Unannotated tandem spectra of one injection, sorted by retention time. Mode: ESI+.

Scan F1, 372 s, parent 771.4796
strong (>30%): 771.484
medium (5-30%): 192.943 215.092 244.136 259.106 261.103 262.220 478.251 520.227 568.193 603.036 659.290 697.808 709.025

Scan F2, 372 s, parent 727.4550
strong (>30%): 727.460
medium (5-30%): 159.087 199.092 200.108 248.096 262.907 290.172 384.151 394.325 466.881 487.101 641.338 641.369 642.345

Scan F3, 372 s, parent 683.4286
strong (>30%): 155.069 241.203 253.033 276.123 277.093 282.048 311.289 357.148 371.166 419.210 419.675 501.505 627.432 680.469

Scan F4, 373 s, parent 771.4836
strong (>30%): 771.486
medium (5-30%): 122.959 158.969 200.097 233.002 680.415 685.364 685.401
weak (<5%): 111.048 184.103 226.943 232.095 326.399 560.981

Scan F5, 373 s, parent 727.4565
strong (>30%): 727.463
medium (5-30%): 123.042 139.074 155.081 200.099 230.107 272.951 302.218 371.165 519.433 641.336 641.372 642.365 659.418

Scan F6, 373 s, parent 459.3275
strong (>30%): 201.173 357.032 373.168 459.331
medium (5-30%): 201.089 210.970 231.062 232.966 261.145 355.218 405.121 434.171 440.209 456.332

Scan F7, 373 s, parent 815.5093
strong (>30%): 371.167 815.515
medium (5-30%): 107.970 156.106 162.918 182.104 199.093 226.948 287.790 341.868 595.139 654.159 730.582 803.850

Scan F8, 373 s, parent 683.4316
strong (>30%): 683.438
medium (5-30%): 112.978 183.105 200.105 215.086 226.957 231.114 257.114 269.182 278.898 318.178 338.882 448.871 461.110

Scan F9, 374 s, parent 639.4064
strong (>30%): 639.407
medium (5-30%): 127.040 169.205 186.077 188.064 275.142 311.724 365.955 424.898 468.818 491.076 527.868 568.326 619.229

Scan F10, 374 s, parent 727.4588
strong (>30%): 727.461
medium (5-30%): 641.359
weak (<5%): 184.014 186.094 199.094 218.951 259.122 260.945 287.152 331.173 479.251 643.363 662.325 725.099

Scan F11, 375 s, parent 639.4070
strong (>30%): 639.410
medium (5-30%): 127.042 141.055 170.099 188.067 199.098 243.136 287.141 302.108 302.142 303.150 356.153 553.311 564.371

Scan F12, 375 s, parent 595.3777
strong (>30%): 595.384
medium (5-30%): 150.903 155.064 230.893 319.176 331.203 348.940 351.212 371.175 432.265 445.823 504.683 514.510 592.404

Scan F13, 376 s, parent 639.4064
strong (>30%): 639.409
medium (5-30%): 171.060 199.094 361.195 365.129 375.202 553.302 554.296
weak (<5%): 183.099 185.081 400.415 493.277 577.989 634.421

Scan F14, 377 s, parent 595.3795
strong (>30%): 595.378
medium (5-30%): 102.049 133.008 140.012 200.094 230.113 243.126 317.110 317.886 371.154 509.269 510.278 525.885 561.310

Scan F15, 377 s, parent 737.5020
strong (>30%): 737.499
medium (5-30%): 158.964 226.948 371.159 372.168 373.175 387.129 400.188 419.218 455.324 496.010 569.322 570.153 710.244

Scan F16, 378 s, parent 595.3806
strong (>30%): 595.381
medium (5-30%): 509.277 510.281
weak (<5%): 111.052 127.042 142.059 171.014 232.102 246.109 265.197 317.112 320.261 391.335 469.809

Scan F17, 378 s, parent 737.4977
strong (>30%): 737.500
medium (5-30%): 171.136 184.070 219.089 260.923 301.131 335.232 372.165 373.156 380.819 399.173 461.328 592.694 603.407

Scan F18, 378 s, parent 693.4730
strong (>30%): 693.477
medium (5-30%): 128.951 419.185 618.317
weak (<5%): 158.967 199.056 301.134 315.124 365.293 498.967 524.124 524.216 556.501 574.997

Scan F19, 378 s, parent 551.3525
strong (>30%): 551.358
medium (5-30%): 111.040 133.086 142.052 171.067 204.091 215.085 258.715 292.121 346.839 419.202 426.210 465.252 470.543

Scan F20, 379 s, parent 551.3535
strong (>30%): 551.358
medium (5-30%): 111.037 129.993 156.078 169.080 171.058 188.064 199.099 209.156 278.105 303.142 465.249 497.284 544.203

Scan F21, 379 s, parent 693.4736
strong (>30%): 693.480
medium (5-30%): 183.038 286.886 301.139 301.174 311.296 340.159 373.156 419.177 458.413 566.453 606.776 648.440 691.462

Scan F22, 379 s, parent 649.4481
strong (>30%): 649.451
medium (5-30%): 158.964 371.156 371.198
weak (<5%): 239.993 287.122 341.860 358.297 372.161 411.245 431.976 481.255 647.098 647.467

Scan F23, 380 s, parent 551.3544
strong (>30%): 551.358
medium (5-30%): 111.041 171.062 199.092 287.148 425.216 465.249
weak (<5%): 125.058 141.056 156.078 186.089 219.025 271.163 498.239

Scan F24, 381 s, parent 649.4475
strong (>30%): 649.450
medium (5-30%): 208.940 219.025 296.115 296.141 297.221 297.248 299.178 371.164 372.173 415.210 481.257 493.873 621.291

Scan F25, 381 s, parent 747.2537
strong (>30%): 254.970
medium (5-30%): 255.974 256.969 393.110 394.118

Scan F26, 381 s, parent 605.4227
strong (>30%): 605.425
weak (<5%): 219.025 238.997 249.138 251.185 251.863 314.083 410.439 424.985 436.223 437.250 443.347 459.347 593.393

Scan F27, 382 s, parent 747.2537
strong (>30%): 254.969
medium (5-30%): 255.973 256.967 393.113 394.115
weak (<5%): 255.023 324.033 325.052 393.313 395.111

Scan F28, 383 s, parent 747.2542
strong (>30%): 254.969 255.972 393.109
medium (5-30%): 238.997 256.967 324.038 327.097 394.099 395.111 693.340 705.372 709.390 710.384 711.374

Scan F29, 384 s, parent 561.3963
strong (>30%): 561.397
medium (5-30%): 131.085 136.906 174.130 238.996 353.790 371.159 378.248 391.205 393.215 481.416 506.733 508.504 555.225

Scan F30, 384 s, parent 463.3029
strong (>30%): 463.306
medium (5-30%): 128.062 136.025 171.058 175.955 188.063 189.023 238.984 264.067 284.168 337.158 377.195 385.285 399.161

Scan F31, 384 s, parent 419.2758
strong (>30%): 419.274
medium (5-30%): 105.032 151.011 188.055 203.041 221.058 246.874 251.218 292.260 293.149 308.087 321.213 338.889 413.791

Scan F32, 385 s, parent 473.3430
strong (>30%): 473.343
medium (5-30%): 103.948 193.978 208.919 305.187 317.932 389.954
weak (<5%): 253.080 276.987 349.155 403.200 404.187 411.188 426.228

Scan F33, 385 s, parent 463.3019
strong (>30%): 463.304
medium (5-30%): 186.089 220.142 222.963 222.983 258.991 261.901 322.248 336.738 344.171 381.930 383.150 402.185 420.192

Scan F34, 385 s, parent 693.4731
strong (>30%): 371.161 693.466
medium (5-30%): 226.950 239.007 338.281 339.967 360.160 367.178 419.198 419.809 437.973 446.175 633.338 689.384

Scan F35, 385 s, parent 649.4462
strong (>30%): 649.447
medium (5-30%): 158.019 158.961 233.075 288.928 295.194 401.347 508.329 585.780 619.247 626.061
weak (<5%): 240.888 545.369 643.063

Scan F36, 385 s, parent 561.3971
strong (>30%): 262.897 518.263 561.397
medium (5-30%): 217.014 237.079 252.905 291.227 292.900 306.036 311.313 315.966 557.821 559.256 559.374

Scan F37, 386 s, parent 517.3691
strong (>30%): 206.799 307.221 517.369
medium (5-30%): 114.949 181.144 184.889 237.107 292.053 315.167 321.823 371.171 430.153 435.287 514.423

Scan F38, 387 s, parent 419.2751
strong (>30%): 419.279
medium (5-30%): 143.124 165.133 187.077 238.964 249.087 252.144 278.055 292.073 340.052 345.195 372.291 401.184 407.206

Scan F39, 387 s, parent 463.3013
strong (>30%): 133.084 145.104 152.059 187.099 215.016 244.992 250.043 277.003 331.221 370.416 381.126 383.170 460.255 463.306

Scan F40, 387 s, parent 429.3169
strong (>30%): 429.321
medium (5-30%): 100.987 105.071 116.971 129.986 139.034 199.194 224.159 234.003 311.295 321.017 368.186 404.224 413.027

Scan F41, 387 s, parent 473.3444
strong (>30%): 473.347
medium (5-30%): 115.961 249.009 250.050 270.052 305.157 341.217 367.175 403.208 407.195 410.208 415.182 433.040 437.287

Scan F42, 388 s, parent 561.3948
strong (>30%): 561.398
medium (5-30%): 248.795 293.177 294.183 330.975
weak (<5%): 128.947 133.063 156.983 201.126 210.095 364.176 436.821 490.375 538.037

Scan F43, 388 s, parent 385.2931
strong (>30%): 385.294
medium (5-30%): 101.045 123.987 159.014 178.981 225.033 236.109 253.955 270.919 283.263 296.841 324.326 353.158 359.270

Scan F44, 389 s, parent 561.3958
strong (>30%): 561.399
medium (5-30%): 142.936 172.077 293.175 399.372
weak (<5%): 207.920 220.875 220.931 227.128 238.147 291.227 470.103 544.510 547.314

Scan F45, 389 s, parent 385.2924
strong (>30%): 385.291
medium (5-30%): 111.080 129.916 145.911 153.090 162.994 203.072 217.107 217.854 255.222 324.331 343.120 370.228 379.376

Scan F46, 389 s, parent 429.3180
strong (>30%): 311.294 429.318
medium (5-30%): 209.023 312.311 328.376 351.286 353.053 361.272 369.160 371.132 372.168 378.790 397.025

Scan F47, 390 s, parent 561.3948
strong (>30%): 121.068 561.395
medium (5-30%): 128.953 173.086 174.028 187.856 217.166 220.952 232.886 237.103 269.842 289.151 495.841 515.556

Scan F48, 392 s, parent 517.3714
strong (>30%): 517.366
medium (5-30%): 156.948 158.961 177.108 248.946 250.178 333.088 349.256 417.089 430.120 439.837 447.682 497.279
weak (<5%): 511.506

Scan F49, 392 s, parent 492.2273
strong (>30%): 218.064 349.131 350.137 367.142 368.152 369.154 492.227
medium (5-30%): 108.956 129.128 162.943 211.085 219.064 286.051 325.838

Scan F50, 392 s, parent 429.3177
strong (>30%): 429.319
medium (5-30%): 217.087 263.330 311.295 312.298 353.172 363.901 407.841 423.348 427.317
weak (<5%): 158.956 338.376 344.936 388.815

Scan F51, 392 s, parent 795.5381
strong (>30%): 795.537
medium (5-30%): 128.960 156.953 158.961 226.950 239.931 325.227 327.223 371.155 443.954 459.261 473.193 490.846 492.245

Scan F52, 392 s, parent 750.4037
strong (>30%): 246.052 693.350 696.355 709.374 710.387 711.385 712.387
medium (5-30%): 223.144 262.852 305.232 326.172 633.814 639.308 719.551

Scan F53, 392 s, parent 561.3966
strong (>30%): 208.945 251.095 331.188 334.325 382.833 401.279 446.508 456.505 466.154 477.228 492.236 493.858 527.341 561.392

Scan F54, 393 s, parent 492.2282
strong (>30%): 218.062 286.051 367.147
medium (5-30%): 157.063 220.050 245.903 253.923 266.050 349.136 350.137 363.826 368.156 369.163 380.869

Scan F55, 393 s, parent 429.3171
strong (>30%): 429.320
medium (5-30%): 158.974 198.921 207.082 283.269 289.176 311.288 339.857 375.216 393.385 398.732
weak (<5%): 315.319 376.141 399.078

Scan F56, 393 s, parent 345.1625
strong (>30%): 133.047 149.893 160.075 213.138 218.061 245.064 265.086 283.259
medium (5-30%): 132.053 170.802 220.745 290.172

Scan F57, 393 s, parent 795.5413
strong (>30%): 795.543
medium (5-30%): 194.108 231.001 277.182 291.108 318.984 345.217 353.745 361.332 372.115 373.775 505.806 640.728 675.693

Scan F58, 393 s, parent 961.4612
strong (>30%): 367.142 492.236 493.236
medium (5-30%): 166.089 206.024 288.942 340.412 343.142 349.133 399.185 437.349 445.944 494.242 926.622

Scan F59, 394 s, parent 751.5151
strong (>30%): 709.385 751.517
medium (5-30%): 255.098 321.231 371.174 387.217 401.296 655.371 693.349 694.335 695.349 696.376 710.389 711.379

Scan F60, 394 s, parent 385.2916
strong (>30%): 385.288
medium (5-30%): 107.051 140.958 161.059 199.033 222.158 233.066 239.891 245.117 251.070 271.132 277.086 296.111 359.828

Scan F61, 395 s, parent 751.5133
strong (>30%): 751.514
medium (5-30%): 107.970 335.069 631.501 693.359 694.357 694.425 696.330 696.530 709.388 710.377 711.382
weak (<5%): 147.108 226.947

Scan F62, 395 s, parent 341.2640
strong (>30%): 119.081 238.082 341.265

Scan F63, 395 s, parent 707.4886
strong (>30%): 707.490
weak (<5%): 185.095 341.279 344.832 349.180 371.163 467.689 481.254 501.464 554.386 625.036 647.795 650.387 702.014

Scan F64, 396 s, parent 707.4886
strong (>30%): 707.492
weak (<5%): 129.984 231.095 273.227 312.955 320.895 343.216 371.156 377.184 379.224 525.281 546.745 606.295 686.899

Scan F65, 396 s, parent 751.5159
strong (>30%): 693.343 709.379 710.380 711.387 751.517
medium (5-30%): 226.957 395.820 419.177 442.282 505.202 580.522 631.437 712.385 729.747

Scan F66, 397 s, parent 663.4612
strong (>30%): 663.466
medium (5-30%): 377.172
weak (<5%): 238.992 288.935 311.296 315.191 332.921 338.120 395.191 482.272 593.256 597.019 653.751 661.749

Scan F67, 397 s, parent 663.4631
strong (>30%): 663.468
weak (<5%): 158.967 159.115 172.075 256.904 263.178 310.208 400.877 481.257 517.240 518.105 561.344 601.356 661.377

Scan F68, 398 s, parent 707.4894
strong (>30%): 707.489
medium (5-30%): 141.914 240.922 271.139 406.207 414.857 419.117 422.289 503.200 517.199 575.284 626.281 704.924 705.463

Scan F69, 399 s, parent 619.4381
strong (>30%): 619.440
weak (<5%): 137.907 344.224 375.374 375.706 425.962 434.756 437.233 438.238 468.297 485.114 560.670 593.868 617.632

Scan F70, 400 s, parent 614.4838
strong (>30%): 133.091 158.969 255.232 258.057 259.074 343.043 349.193 371.202 379.209 433.230 487.739 490.186 511.165 519.071

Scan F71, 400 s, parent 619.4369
strong (>30%): 619.443
weak (<5%): 133.086 224.881 278.899 302.150 312.270 312.308 357.097 423.091 438.249 502.433 532.282 549.141 599.060

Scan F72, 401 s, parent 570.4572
strong (>30%): 133.088 135.085 195.122 200.956 239.128 285.852 312.305 495.387 517.141
medium (5-30%): 283.180 322.860 327.220 380.101 567.373

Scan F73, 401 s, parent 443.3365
strong (>30%): 149.024 153.028 158.864 161.026 185.041 236.133 296.348 311.296 331.113 343.364 366.253 403.265 441.296 443.339

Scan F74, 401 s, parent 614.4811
strong (>30%): 128.954 224.917 277.866 281.217 283.153 327.227 348.985 354.289 417.074 475.119 479.205 521.313 583.328 600.464

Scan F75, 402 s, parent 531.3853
strong (>30%): 531.386
weak (<5%): 163.058 185.892 217.965 236.157 238.860 302.357 305.268 359.696 395.275 409.939 455.529 488.676 529.328

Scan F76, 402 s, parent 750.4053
strong (>30%): 709.387 710.382 711.377 712.380
medium (5-30%): 129.986 173.142 265.087 366.146 367.114 423.726 685.404 695.346 696.360 732.326

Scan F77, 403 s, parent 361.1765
strong (>30%): 98.093 105.069 108.998 133.063 141.064 276.911
medium (5-30%): 189.132

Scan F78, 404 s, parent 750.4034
strong (>30%): 709.380 710.389 711.381
medium (5-30%): 215.177 255.066 399.213 405.169 631.423 664.472 693.357 694.349 695.342 712.372 713.370

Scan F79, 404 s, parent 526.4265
strong (>30%): 140.141 177.114 178.114 235.134 252.789 292.962 301.136 320.867 327.201 349.189 482.391 487.202 488.288 520.872

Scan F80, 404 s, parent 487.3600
strong (>30%): 487.359
weak (<5%): 240.919 299.091 299.997 305.159 306.175 308.125 357.137 362.085 395.384 409.168 412.674 420.164 433.664

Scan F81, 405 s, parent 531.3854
strong (>30%): 531.386
medium (5-30%): 114.951 162.048 242.048 254.224 269.257 277.169 343.264 350.216 447.265 494.265 503.293 506.719 529.400

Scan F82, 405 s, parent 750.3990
strong (>30%): 693.356 709.380 710.381 711.380 712.386
medium (5-30%): 136.009 208.106 226.947 236.956 333.061 465.367 486.297 512.965 695.360

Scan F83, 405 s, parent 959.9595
strong (>30%): 207.171 210.929 226.955 307.968 399.137 480.241 521.130 557.092 605.324 708.791 750.659 790.423 822.229 947.800

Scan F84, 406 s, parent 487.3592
strong (>30%): 487.361
medium (5-30%): 96.046 158.966 159.114 206.115 262.948 292.188 303.142 375.187 376.322 422.226 455.918 469.963 485.371

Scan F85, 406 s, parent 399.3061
strong (>30%): 399.305
medium (5-30%): 107.049 111.115 135.005 217.104 232.965 292.866 301.066 302.882 316.797 323.299 328.079 339.255 357.211

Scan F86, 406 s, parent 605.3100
strong (>30%): 399.139 480.226
medium (5-30%): 119.986 135.001 218.918 264.898 281.970 283.279 311.073 353.129 363.134 481.209 570.375 602.487

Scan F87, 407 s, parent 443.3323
strong (>30%): 443.334
medium (5-30%): 156.995 218.815 227.019 230.188 280.779 311.288 382.311 385.173 402.779 412.019 424.060 433.336 437.002

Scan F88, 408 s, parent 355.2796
strong (>30%): 139.889 174.025 219.024 355.279
medium (5-30%): 163.032 173.023 206.790 283.172 303.180
weak (<5%): 114.846

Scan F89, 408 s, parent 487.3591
strong (>30%): 487.360
medium (5-30%): 107.964 146.953 166.944 222.983 232.980 272.861 302.024 335.927 357.140 373.074 442.290 449.156 484.485

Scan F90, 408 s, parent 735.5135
strong (>30%): 735.514
medium (5-30%): 240.022 267.759 269.868 293.882 319.164 355.292 438.893 455.319 464.148 468.278 485.340 539.504 634.986

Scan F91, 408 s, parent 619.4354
strong (>30%): 135.001 145.812 184.903 215.816 224.925 302.190 342.205 431.201 434.033 439.277 466.316 596.381 617.447 619.439

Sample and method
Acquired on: maXis
Preparation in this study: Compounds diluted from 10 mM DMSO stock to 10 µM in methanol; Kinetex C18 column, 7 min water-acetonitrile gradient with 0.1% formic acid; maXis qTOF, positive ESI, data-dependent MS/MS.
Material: natural product library compound MLS001146619
Run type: standard
Method: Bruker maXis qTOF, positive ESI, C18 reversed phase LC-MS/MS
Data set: NIH Natural Products Library
